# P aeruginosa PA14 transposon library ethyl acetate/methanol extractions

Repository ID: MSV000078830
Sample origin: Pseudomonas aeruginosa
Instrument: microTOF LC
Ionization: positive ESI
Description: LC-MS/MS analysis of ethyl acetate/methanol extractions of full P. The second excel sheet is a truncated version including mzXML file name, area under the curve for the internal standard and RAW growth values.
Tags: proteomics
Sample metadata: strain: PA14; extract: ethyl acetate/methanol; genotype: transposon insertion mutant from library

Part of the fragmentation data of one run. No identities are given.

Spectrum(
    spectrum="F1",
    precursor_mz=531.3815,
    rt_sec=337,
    peak_list={81.0633: 6, 85.1030: 5, 95.0873: 13, 97.0634: 6, 98.0687: 5, 111.0835: 7, 113.0651: 6, 115.1113: 5, 123.0815: 10, 123.1310: 4, 135.1163: 14, 137.1329: 14, 143.1122: 7, 147.0660: 5, 153.1270: 100, 154.1330: 11, 155.1407: 8, 161.1346: 20, 163.1487: 44, 171.1383: 41, 172.1407: 6, 179.1453: 14, 181.1604: 60, 182.1640: 5, 197.1447: 6, 199.1707: 33, 200.1722: 5, 236.8280: 5}
)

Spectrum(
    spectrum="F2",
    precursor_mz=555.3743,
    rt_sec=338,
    peak_list={137.1296: 9, 161.1342: 8, 169.0548: 17, 187.0535: 14, 189.0060: 9, 189.1726: 9, 211.1345: 46, 237.1454: 16, 238.1443: 7, 239.1602: 43, 256.1275: 7, 263.1213: 9, 313.0960: 7, 322.3490: 8, 323.2194: 12, 329.2403: 10, 339.1913: 9, 343.2533: 7, 357.1874: 56, 358.1843: 23, 384.2079: 13, 385.2120: 46, 407.2803: 14, 409.2913: 100, 410.2883: 14, 411.2882: 10, 423.2141: 8, 553.3394: 51}
)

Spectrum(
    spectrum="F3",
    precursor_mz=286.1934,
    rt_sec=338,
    peak_list={85.0443: 10, 130.0797: 6, 146.0615: 26, 147.0698: 10, 172.0623: 4, 174.0524: 22, 175.0632: 50, 176.0686: 15, 184.0789: 4, 186.0569: 100, 187.0585: 22, 188.0724: 41, 189.0786: 11, 192.0766: 4, 198.0894: 7, 199.1049: 6, 200.0756: 11, 201.0655: 15, 202.0850: 7, 210.0948: 9, 211.1215: 5, 234.0798: 5, 243.2468: 8, 271.1742: 5}
)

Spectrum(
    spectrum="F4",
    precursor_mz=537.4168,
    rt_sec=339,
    peak_list={68.0570: 20, 81.0657: 15, 101.0961: 10, 111.0823: 18, 123.1168: 12, 136.1164: 14, 153.1264: 100, 154.1339: 28, 155.1353: 37, 163.1479: 51, 164.1460: 16, 171.1343: 19, 172.1322: 20, 181.1536: 22, 182.1555: 21, 183.1355: 16, 184.1653: 12, 200.1723: 31, 247.0591: 12, 283.2610: 25, 340.3278: 24, 387.8976: 15, 406.3651: 19, 497.2759: 26, 498.2772: 20}
)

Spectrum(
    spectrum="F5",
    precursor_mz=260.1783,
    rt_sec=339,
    peak_list={113.0757: 34, 146.0589: 29, 147.0669: 31, 162.0621: 29, 175.0621: 100, 186.0830: 36, 188.0599: 45, 202.0887: 37, 245.1847: 28, 247.1693: 30}
)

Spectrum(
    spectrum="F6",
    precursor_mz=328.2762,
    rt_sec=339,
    peak_list={102.0919: 7, 142.0620: 10, 159.0679: 23, 169.0325: 8, 171.0105: 6, 172.0732: 10, 181.0474: 8, 184.0790: 25, 185.0897: 13, 186.0867: 8, 198.0923: 6, 199.0611: 5, 222.0392: 8, 252.9852: 7, 257.1690: 5, 295.9294: 5, 326.2469: 100, 326.3783: 11}
)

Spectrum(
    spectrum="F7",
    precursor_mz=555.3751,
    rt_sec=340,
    peak_list={161.1348: 8, 169.0408: 6, 181.1676: 8, 211.1330: 59, 212.1120: 6, 226.1421: 6, 239.1632: 26, 240.1620: 6, 270.1989: 9, 271.2057: 6, 293.1727: 8, 298.1815: 7, 310.1981: 10, 357.1907: 77, 358.1992: 29, 358.6897: 10, 384.2157: 7, 385.2173: 69, 386.2251: 21, 408.1660: 8, 409.2958: 100, 410.2943: 49, 411.2167: 10, 481.2801: 8, 493.3155: 6, 535.3369: 23, 537.3505: 8, 553.3300: 11}
)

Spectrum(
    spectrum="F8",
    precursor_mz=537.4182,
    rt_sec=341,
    peak_list={67.0513: 31, 97.1054: 26, 112.1154: 20, 135.1196: 71, 143.0132: 20, 143.1047: 17, 153.1265: 41, 154.1311: 86, 163.1506: 63, 164.1460: 87, 171.1634: 30, 172.1408: 30, 173.1457: 23, 181.1665: 59, 182.1590: 46, 183.1720: 22, 199.1682: 100, 200.1723: 41, 201.1836: 29, 217.1843: 27, 219.1425: 19, 261.8821: 29, 340.3310: 35, 341.3547: 16, 366.3255: 27, 448.8861: 23, 497.2862: 41, 535.4991: 23}
)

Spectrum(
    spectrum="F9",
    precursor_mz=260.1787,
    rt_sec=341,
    peak_list={104.0461: 12, 146.0553: 14, 147.0672: 39, 148.0727: 9, 159.0578: 14, 175.0623: 100, 176.0651: 8, 187.0658: 9, 188.0718: 27, 188.9643: 5, 199.0916: 11, 233.1738: 12, 244.1623: 8}
)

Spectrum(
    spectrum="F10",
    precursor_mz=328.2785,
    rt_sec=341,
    peak_list={119.0909: 7, 146.0586: 8, 159.0660: 10, 160.0682: 11, 161.0090: 7, 161.0818: 7, 168.1140: 8, 172.0746: 26, 173.0839: 8, 184.0756: 15, 185.0834: 31, 186.0898: 33, 198.0938: 23, 200.1092: 6, 202.0887: 9, 212.0672: 9, 228.1402: 6, 238.1181: 10, 243.1276: 8, 255.1187: 7, 264.7679: 6, 273.1300: 9, 298.2255: 7, 325.2624: 9, 326.2441: 100}
)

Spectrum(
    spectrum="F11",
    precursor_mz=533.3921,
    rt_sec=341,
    peak_list={67.0565: 4, 71.0494: 4, 83.0847: 7, 95.0839: 4, 97.0641: 13, 109.1040: 4, 111.1188: 7, 115.0772: 4, 121.0981: 5, 123.1239: 3, 135.1165: 36, 136.1195: 6, 139.1194: 6, 143.1047: 9, 153.1276: 100, 154.1276: 17, 161.0288: 4, 163.1492: 52, 164.1548: 10, 171.1403: 34, 172.1389: 4, 181.1588: 69, 182.1625: 13, 189.1548: 3, 199.1694: 53, 200.1754: 5, 345.9511: 4, 438.2144: 4}
)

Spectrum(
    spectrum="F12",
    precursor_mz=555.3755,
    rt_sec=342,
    peak_list={160.0803: 6, 162.0622: 7, 169.0451: 19, 185.0054: 8, 187.0571: 24, 190.1030: 7, 198.0946: 6, 211.1323: 77, 212.1376: 7, 228.1209: 6, 239.1673: 18, 240.1568: 10, 259.9055: 7, 269.1836: 10, 286.1708: 7, 299.1729: 6, 313.0931: 9, 357.1887: 73, 358.1866: 7, 385.2197: 28, 409.0268: 6, 409.2920: 100, 410.2966: 18, 411.2060: 9, 411.3142: 6, 423.1880: 7, 426.2669: 5, 537.3740: 7}
)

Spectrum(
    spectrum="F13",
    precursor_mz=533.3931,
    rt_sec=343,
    peak_list={81.0685: 4, 83.0836: 4, 93.0720: 12, 95.0896: 6, 97.1006: 6, 101.0577: 4, 107.0840: 14, 111.0790: 13, 115.0156: 7, 121.1046: 4, 122.1006: 6, 129.0986: 4, 135.1173: 30, 139.1117: 4, 153.1293: 76, 154.1333: 6, 163.1478: 52, 164.1552: 8, 171.1351: 55, 179.1315: 4, 181.1594: 100, 182.1661: 24, 189.1618: 4, 199.1699: 49, 200.1723: 13, 217.1783: 5, 264.1667: 4, 531.3833: 11}
)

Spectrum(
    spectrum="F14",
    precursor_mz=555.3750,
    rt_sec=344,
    peak_list={81.9346: 7, 169.0473: 10, 170.0617: 5, 187.0562: 15, 189.0061: 5, 200.1724: 6, 211.1364: 35, 212.1373: 10, 221.9254: 5, 237.1521: 5, 239.1594: 19, 240.1652: 5, 270.1991: 5, 290.2444: 7, 313.1068: 13, 325.1131: 5, 357.1894: 78, 358.1890: 12, 385.2232: 23, 386.2240: 9, 409.2926: 100, 410.3026: 29, 411.2125: 5, 412.2068: 5, 413.2069: 5, 508.5742: 5, 535.3235: 5, 553.3321: 6}
)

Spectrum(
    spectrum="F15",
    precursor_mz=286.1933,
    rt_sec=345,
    peak_list={116.0570: 5, 119.0701: 8, 130.0725: 5, 146.0599: 24, 147.0718: 12, 148.0650: 8, 158.0626: 11, 159.0636: 9, 174.0541: 4, 175.0637: 100, 176.0736: 4, 184.0790: 7, 186.0561: 93, 187.0657: 13, 188.0725: 18, 200.0747: 4, 201.0915: 5, 202.0884: 19, 203.0867: 4, 212.1138: 5, 230.1375: 7, 270.2095: 8, 284.3259: 4}
)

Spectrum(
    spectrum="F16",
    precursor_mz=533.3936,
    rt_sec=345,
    peak_list={69.0703: 5, 83.0883: 11, 85.0326: 6, 93.0735: 8, 97.0974: 12, 111.1214: 6, 115.0704: 5, 123.1240: 5, 135.1173: 23, 136.1165: 6, 139.1072: 11, 153.1300: 100, 154.1263: 8, 161.1385: 5, 163.1475: 62, 164.1461: 6, 171.1407: 76, 172.1377: 16, 181.1570: 81, 182.1611: 8, 189.1511: 6, 199.1701: 56, 200.1724: 8, 287.2875: 5, 292.7037: 7, 363.1728: 5, 368.3413: 5, 531.2999: 6}
)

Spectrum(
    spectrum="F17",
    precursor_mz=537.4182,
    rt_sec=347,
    peak_list={83.0868: 77, 97.0993: 22, 98.0689: 36, 102.0857: 22, 108.0963: 22, 110.1135: 17, 111.1190: 20, 121.0958: 21, 135.1219: 20, 136.1167: 22, 139.1220: 20, 153.1274: 54, 154.1313: 60, 163.1483: 91, 164.1528: 100, 171.1378: 54, 172.1380: 23, 181.1653: 98, 182.1645: 35, 183.1720: 18, 184.1658: 20, 199.1713: 44, 200.1785: 25, 246.1288: 28, 277.2012: 22, 283.2724: 25, 340.3082: 35, 369.2110: 19}
)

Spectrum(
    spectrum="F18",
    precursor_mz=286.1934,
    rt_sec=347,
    peak_list={132.0428: 13, 133.0555: 13, 136.0349: 10, 146.0605: 28, 147.0686: 30, 148.0652: 17, 158.0511: 14, 159.0623: 10, 162.0544: 34, 172.0795: 24, 175.0641: 100, 176.0633: 13, 186.0542: 100, 187.0610: 25, 188.0740: 31, 189.0766: 9, 200.0772: 29, 202.0906: 31, 214.0867: 11, 217.1096: 15, 228.1214: 15, 284.1958: 15, 284.3247: 24}
)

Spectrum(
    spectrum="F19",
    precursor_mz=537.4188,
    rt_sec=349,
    peak_list={83.0867: 15, 85.1031: 7, 94.0832: 9, 97.0678: 8, 98.0625: 8, 108.0895: 7, 111.0786: 14, 111.1245: 7, 113.0962: 7, 123.1125: 9, 126.0980: 9, 135.1165: 49, 136.1202: 23, 139.1148: 7, 153.1285: 71, 154.1336: 23, 163.1490: 66, 164.1537: 36, 171.1397: 44, 172.1411: 22, 181.1584: 100, 182.1631: 52, 183.1549: 7, 199.1657: 20, 200.1736: 37, 202.1795: 7, 363.1729: 7, 497.2880: 8}
)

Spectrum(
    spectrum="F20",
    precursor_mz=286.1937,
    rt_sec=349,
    peak_list={133.0496: 8, 146.0597: 18, 147.0658: 8, 158.0627: 5, 159.0659: 13, 170.0618: 11, 172.0687: 8, 173.0840: 5, 174.0581: 12, 175.0630: 64, 177.0731: 4, 184.0708: 5, 186.0549: 100, 187.0572: 9, 188.0661: 12, 189.0939: 5, 196.7961: 7, 198.0948: 6, 200.0773: 7, 201.0804: 13, 202.0891: 10, 210.0950: 4, 284.2027: 3, 284.3351: 11}
)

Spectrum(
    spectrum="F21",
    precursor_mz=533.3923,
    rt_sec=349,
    peak_list={69.0672: 3, 71.0494: 2, 81.0651: 6, 83.0883: 3, 93.0721: 4, 95.0856: 9, 97.0732: 7, 98.0688: 2, 100.0799: 2, 107.0858: 16, 109.1028: 2, 111.1165: 11, 115.1142: 2, 121.1015: 4, 125.0968: 4, 135.1189: 24, 153.1282: 100, 154.1329: 8, 157.1193: 4, 163.1501: 91, 164.1515: 8, 171.1373: 40, 172.1349: 3, 181.1583: 89, 182.1607: 8, 189.1640: 2, 199.1703: 48, 200.1751: 5}
)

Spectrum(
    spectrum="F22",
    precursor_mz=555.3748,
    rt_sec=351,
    peak_list={160.0722: 8, 169.0521: 12, 187.0657: 7, 208.0947: 6, 211.1353: 44, 229.1424: 7, 239.1585: 34, 258.1614: 7, 270.1723: 10, 291.2006: 14, 309.2109: 10, 313.0785: 8, 357.1924: 33, 358.2000: 17, 385.2252: 36, 386.2233: 6, 409.1710: 8, 409.2917: 100, 410.2863: 16, 433.6628: 6, 451.3241: 10, 453.3128: 8, 479.2686: 7, 481.3089: 5, 536.3253: 7}
)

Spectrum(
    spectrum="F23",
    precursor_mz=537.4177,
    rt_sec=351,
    peak_list={70.0750: 51, 74.0019: 37, 99.0812: 39, 107.0845: 41, 112.0816: 35, 153.1298: 53, 154.1287: 30, 163.1541: 47, 164.1460: 41, 171.1389: 37, 181.1587: 100, 200.1813: 28, 250.0738: 44, 251.0424: 47, 252.0533: 62, 270.1884: 63, 315.1458: 27, 329.0899: 47, 340.3453: 46, 350.2560: 32, 363.1726: 25, 369.2076: 81, 370.2151: 29, 441.2215: 25, 445.1935: 30, 497.2533: 27, 498.2684: 34}
)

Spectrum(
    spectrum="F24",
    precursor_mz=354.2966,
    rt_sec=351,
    peak_list={95.0500: 16, 145.0556: 16, 159.0658: 36, 172.0754: 100, 173.0784: 35, 186.0801: 21, 198.0856: 16, 228.1345: 18, 244.0726: 16, 256.1683: 23, 311.2879: 16, 352.2629: 16}
)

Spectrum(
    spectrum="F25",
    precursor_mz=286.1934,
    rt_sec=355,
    peak_list={98.9862: 7, 134.0571: 9, 146.0580: 26, 147.0663: 9, 148.0728: 9, 159.0660: 14, 174.0523: 44, 175.0631: 76, 176.0712: 16, 183.0687: 8, 186.0553: 100, 186.9393: 5, 187.0607: 18, 188.0688: 61, 189.0745: 10, 197.9334: 10, 198.0910: 15, 200.0715: 21, 202.0889: 26, 210.0950: 9, 213.0805: 11, 214.0865: 7, 216.0869: 10, 244.1427: 8, 256.1381: 10, 271.7521: 7}
)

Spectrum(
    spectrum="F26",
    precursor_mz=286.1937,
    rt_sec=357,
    peak_list={144.0367: 9, 146.0670: 11, 147.0700: 9, 152.0550: 8, 158.0549: 13, 159.0708: 20, 162.0625: 9, 173.0759: 13, 174.0598: 12, 175.0652: 73, 176.0655: 13, 184.0793: 7, 186.0573: 100, 187.0623: 30, 188.0672: 60, 189.0777: 8, 198.0967: 11, 200.0703: 12, 201.0850: 7, 202.0926: 9, 203.0961: 9, 212.1048: 7, 241.1643: 9, 270.1749: 10, 282.2007: 9, 284.3247: 8}
)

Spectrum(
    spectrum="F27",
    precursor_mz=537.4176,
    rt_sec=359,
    peak_list={203.0509: 58, 252.1351: 41, 256.1589: 42, 268.1606: 47, 277.1803: 51, 282.1795: 47, 283.2552: 46, 317.0507: 53, 340.3203: 100, 369.1971: 46, 479.2283: 37}
)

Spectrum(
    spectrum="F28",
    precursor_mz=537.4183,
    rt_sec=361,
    peak_list={81.0659: 44, 143.0974: 56, 219.1712: 35, 221.1289: 42, 301.0948: 50, 325.2975: 53, 340.3297: 100, 535.4265: 45}
)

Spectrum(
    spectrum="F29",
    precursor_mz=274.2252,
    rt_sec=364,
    peak_list={146.0554: 20, 159.0715: 16, 174.1338: 17, 175.0922: 16, 189.0763: 13, 207.1031: 19, 218.1530: 17, 228.1404: 20, 230.1472: 15, 231.1507: 17, 244.1526: 19, 258.1813: 100, 259.1941: 70, 272.1971: 89}
)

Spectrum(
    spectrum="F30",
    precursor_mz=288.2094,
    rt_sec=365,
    peak_list={106.0714: 9, 130.0673: 7, 133.0480: 21, 146.0612: 19, 147.0721: 13, 156.0737: 8, 159.0692: 10, 162.0623: 8, 162.1192: 8, 168.0728: 8, 174.0582: 7, 175.0641: 96, 176.0789: 9, 184.0791: 5, 185.0923: 7, 186.0560: 69, 187.0603: 13, 188.0690: 20, 189.0764: 14, 199.0829: 5, 201.0573: 6, 202.0841: 7, 203.0869: 7, 204.0690: 5, 244.1327: 6, 258.1516: 6, 286.1811: 100}
)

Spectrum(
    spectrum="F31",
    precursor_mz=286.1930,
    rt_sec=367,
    peak_list={146.0591: 9, 147.0663: 11, 158.0708: 6, 160.0724: 8, 170.0619: 10, 174.0549: 15, 175.0645: 78, 176.0694: 11, 184.0791: 7, 186.0563: 100, 187.0602: 19, 188.0765: 18, 189.0791: 13, 198.0859: 9, 200.0693: 10, 202.0889: 6, 212.1139: 7, 240.1753: 11, 260.1525: 7, 284.3137: 9}
)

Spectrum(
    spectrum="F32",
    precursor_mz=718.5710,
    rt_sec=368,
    peak_list={95.0865: 14, 109.0991: 7, 125.1337: 7, 221.2330: 9, 237.2308: 14, 239.2691: 6, 240.2444: 18, 265.2530: 22, 266.2592: 8, 282.2614: 5, 308.3042: 9, 321.2861: 17, 339.2857: 18, 340.3197: 8, 353.3050: 7, 575.5144: 33, 576.5082: 12, 577.5148: 100, 578.5411: 16, 579.5395: 15, 580.5710: 8, 634.4917: 8, 659.2939: 9, 661.2593: 8}
)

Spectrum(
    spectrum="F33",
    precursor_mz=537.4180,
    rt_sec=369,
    peak_list={283.2502: 38, 340.3174: 100, 341.3074: 24, 369.2168: 34, 407.1748: 38, 535.2889: 26}
)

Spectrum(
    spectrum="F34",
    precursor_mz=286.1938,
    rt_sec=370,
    peak_list={118.0636: 8, 146.0610: 16, 147.0691: 24, 159.0737: 9, 161.0494: 8, 169.0822: 9, 174.0539: 8, 175.0630: 71, 175.2203: 10, 176.0858: 8, 184.0701: 9, 186.0537: 100, 187.0576: 13, 188.0702: 27, 189.0802: 6, 198.0945: 15, 199.0645: 7, 200.0689: 8, 214.0861: 8, 215.0851: 9, 230.1469: 8, 244.1522: 7, 270.1883: 7, 281.3012: 8, 284.2917: 6}
)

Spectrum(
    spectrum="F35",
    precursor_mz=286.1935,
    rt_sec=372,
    peak_list={130.0287: 9, 144.0439: 8, 145.0862: 6, 146.0562: 15, 147.0660: 10, 159.0646: 9, 160.0721: 8, 172.0706: 7, 174.0594: 22, 175.0618: 100, 176.0649: 17, 177.0643: 8, 185.0746: 8, 186.0559: 74, 188.0726: 42, 189.0706: 5, 199.0974: 20, 200.0765: 19, 201.0787: 8, 202.0885: 27, 214.1087: 6, 229.2870: 8, 243.1373: 10, 284.0767: 6, 284.1734: 9, 284.3346: 8}
)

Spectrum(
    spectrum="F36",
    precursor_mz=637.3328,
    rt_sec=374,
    peak_list={83.0540: 4, 91.0540: 7, 122.1077: 4, 133.1068: 8, 147.1192: 20, 159.0900: 4, 165.0047: 4, 169.0709: 4, 181.0219: 3, 190.1647: 4, 239.0438: 11, 241.0947: 4, 243.0881: 5, 296.1161: 5, 337.0235: 83, 338.0269: 7, 339.0000: 5, 361.7774: 4, 376.3049: 4, 393.0863: 41, 394.0925: 9, 449.1473: 7, 469.1182: 10, 525.1746: 47, 526.1853: 17, 581.2452: 100, 582.2436: 37, 583.2408: 6}
)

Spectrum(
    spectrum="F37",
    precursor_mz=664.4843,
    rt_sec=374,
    peak_list={143.0133: 9, 144.0136: 8, 147.1126: 8, 246.0585: 8, 286.2274: 8, 292.9002: 15, 311.2882: 8, 311.9633: 8, 327.0781: 6, 356.2823: 7, 363.1608: 10, 382.8804: 6, 383.1382: 31, 384.1536: 15, 400.2215: 8, 407.2011: 8, 439.2029: 38, 440.2061: 28, 495.2664: 100, 496.2776: 26, 497.2651: 14, 514.2681: 6, 551.3250: 54, 552.3317: 22, 553.3538: 7, 607.3987: 23, 608.4045: 22, 660.2760: 8}
)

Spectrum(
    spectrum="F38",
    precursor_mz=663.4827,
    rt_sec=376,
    peak_list={113.1300: 11, 143.0209: 17, 161.0253: 6, 288.1957: 7, 304.1769: 7, 307.1188: 12, 308.1249: 6, 311.1757: 7, 327.0776: 15, 328.0965: 6, 361.1350: 7, 383.1469: 26, 384.1451: 23, 406.1599: 8, 439.2015: 57, 440.2016: 30, 495.2680: 100, 496.2670: 46, 497.2537: 9, 525.9403: 6, 550.8225: 5, 551.3274: 71, 552.3268: 14, 553.3303: 12, 574.2908: 7, 607.3909: 32, 608.3868: 16, 609.3921: 4}
)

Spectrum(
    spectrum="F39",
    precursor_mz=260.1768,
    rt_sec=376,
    peak_list={146.0630: 12, 147.0739: 16, 159.0694: 14, 175.0615: 100, 176.0652: 16, 186.0560: 37, 188.0697: 13, 189.0763: 15}
)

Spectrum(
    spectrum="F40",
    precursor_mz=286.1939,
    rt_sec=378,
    peak_list={129.0784: 9, 146.0616: 45, 147.0667: 9, 159.0657: 12, 170.0615: 10, 174.0579: 7, 175.0613: 100, 183.0629: 10, 186.0553: 79, 187.0569: 24, 188.0731: 32, 189.0848: 8, 198.0855: 20, 200.0730: 15, 201.0659: 9, 205.9578: 9, 226.0844: 7, 228.0919: 9, 228.2267: 9, 230.1565: 8, 244.1621: 7, 245.1791: 8, 258.1920: 11, 268.1700: 9, 272.2035: 24, 273.2100: 16, 274.1736: 8, 284.2987: 17}
)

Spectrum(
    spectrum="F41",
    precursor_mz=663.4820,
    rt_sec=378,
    peak_list={152.0781: 5, 161.0251: 5, 199.8387: 7, 251.0356: 13, 260.0491: 7, 288.1954: 7, 307.1044: 7, 309.2780: 5, 327.0760: 21, 330.2007: 6, 383.1371: 14, 384.1317: 6, 388.2741: 5, 407.2005: 7, 439.2062: 67, 440.2053: 7, 442.1992: 6, 471.0017: 5, 493.9044: 5, 495.2658: 100, 496.2766: 23, 497.2815: 5, 551.3311: 69, 552.3269: 15, 553.3326: 8, 607.3911: 22, 608.3901: 14, 661.4506: 7}
)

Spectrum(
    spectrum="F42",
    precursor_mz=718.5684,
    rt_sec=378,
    peak_list={79.0526: 10, 85.0677: 8, 121.1024: 15, 125.1335: 18, 135.1217: 9, 149.1292: 10, 163.1104: 11, 182.1640: 9, 239.2274: 8, 247.2421: 14, 257.2507: 8, 259.1454: 11, 265.2450: 7, 289.0075: 8, 308.2959: 23, 311.2540: 11, 313.2649: 23, 377.0280: 10, 391.1682: 10, 432.2833: 10, 439.2287: 9, 575.5131: 9, 576.4730: 12, 577.5137: 100, 578.3698: 4, 578.5177: 53, 579.5259: 10, 580.5237: 7}
)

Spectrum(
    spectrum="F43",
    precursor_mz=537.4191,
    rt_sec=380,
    peak_list={127.0875: 44, 172.1208: 44, 200.9305: 49, 272.2142: 36, 287.1793: 71, 289.2569: 49, 291.2224: 37, 340.3309: 36, 369.2084: 100, 463.3559: 53, 496.2872: 95, 534.2606: 32, 534.9385: 46}
)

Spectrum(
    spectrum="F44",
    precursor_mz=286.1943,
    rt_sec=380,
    peak_list={133.0518: 9, 146.0650: 23, 147.0661: 22, 161.0575: 8, 174.0663: 7, 175.0645: 72, 184.0735: 10, 186.0541: 100, 187.0583: 28, 188.0744: 33, 189.0700: 26, 198.0841: 12, 200.0702: 20, 202.0958: 15, 212.1043: 8, 230.1221: 5, 240.1452: 6, 245.1891: 8, 258.1819: 18, 272.0986: 8, 272.1965: 14, 272.3194: 10, 273.2103: 10, 284.1951: 9, 284.2918: 9}
)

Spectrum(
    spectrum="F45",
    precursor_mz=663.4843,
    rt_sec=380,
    peak_list={86.0346: 8, 145.0095: 8, 148.1192: 13, 251.0380: 9, 307.1044: 11, 327.0734: 17, 335.2117: 7, 381.2727: 6, 383.1380: 41, 384.1447: 20, 385.1591: 9, 439.2031: 80, 440.2009: 30, 458.1705: 13, 489.3680: 8, 491.2168: 8, 495.2670: 74, 495.4456: 8, 496.2711: 33, 551.3325: 100, 552.3253: 62, 553.3259: 8, 605.3400: 9, 606.3754: 8, 607.3859: 53, 608.3878: 17, 609.4000: 7, 610.3686: 10}
)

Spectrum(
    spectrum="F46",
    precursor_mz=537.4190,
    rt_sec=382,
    peak_list={83.0635: 33, 139.1148: 21, 153.1335: 34, 167.1404: 21, 186.1082: 18, 202.1070: 30, 268.1809: 36, 296.0503: 34, 369.2039: 77, 370.2156: 20, 371.1114: 33, 496.2908: 100, 497.2895: 24, 518.6137: 18, 534.5045: 15}
)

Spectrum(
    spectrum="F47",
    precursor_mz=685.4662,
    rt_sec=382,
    peak_list={395.9993: 84, 495.2235: 68, 637.2560: 100, 666.5474: 65}
)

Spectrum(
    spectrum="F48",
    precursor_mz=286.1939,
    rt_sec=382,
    peak_list={93.0598: 9, 120.0458: 10, 143.0820: 13, 146.0594: 27, 147.0618: 13, 158.0688: 12, 159.0660: 8, 168.0232: 9, 172.0793: 19, 175.0641: 56, 176.0653: 20, 177.0816: 13, 184.0791: 11, 186.0530: 100, 187.0637: 26, 188.0723: 20, 196.0726: 8, 198.0948: 10, 199.1008: 8, 201.0822: 13, 244.1700: 10, 258.1618: 8, 272.1914: 20, 273.2040: 10}
)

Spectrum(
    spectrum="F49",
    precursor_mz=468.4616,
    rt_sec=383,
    peak_list={95.0439: 8, 123.1170: 9, 129.1076: 8, 172.1127: 8, 274.1953: 7, 311.2974: 22, 312.2968: 17, 328.3219: 10, 366.3557: 7, 368.3535: 100, 369.3559: 25, 380.2285: 8, 465.2950: 7}
)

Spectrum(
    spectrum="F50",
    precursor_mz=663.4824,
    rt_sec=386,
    peak_list={123.1167: 5, 286.1754: 7, 289.0182: 5, 291.0046: 5, 295.0088: 5, 307.0289: 9, 308.1580: 5, 327.0773: 9, 328.0845: 4, 333.9905: 11, 345.2753: 5, 364.1812: 5, 383.1392: 57, 384.1529: 13, 412.1544: 6, 439.2048: 57, 440.2124: 15, 442.2125: 5, 495.2634: 100, 496.2642: 22, 497.2701: 5, 519.3241: 5, 551.3272: 81, 552.3256: 20, 553.3398: 5, 607.3874: 39, 608.3969: 28, 661.5364: 7}
)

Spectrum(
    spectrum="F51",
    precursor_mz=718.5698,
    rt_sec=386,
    peak_list={81.0714: 9, 83.0866: 9, 95.0872: 6, 125.0978: 8, 159.1139: 6, 172.0288: 9, 209.1902: 9, 212.2434: 7, 219.2083: 8, 239.2344: 7, 265.2571: 29, 266.2632: 6, 276.8290: 5, 282.2705: 8, 313.2813: 10, 314.2908: 5, 327.2307: 6, 339.2849: 9, 362.3831: 9, 573.4807: 11, 575.4957: 8, 576.4641: 8, 577.5228: 100, 578.5244: 56, 579.5192: 21}
)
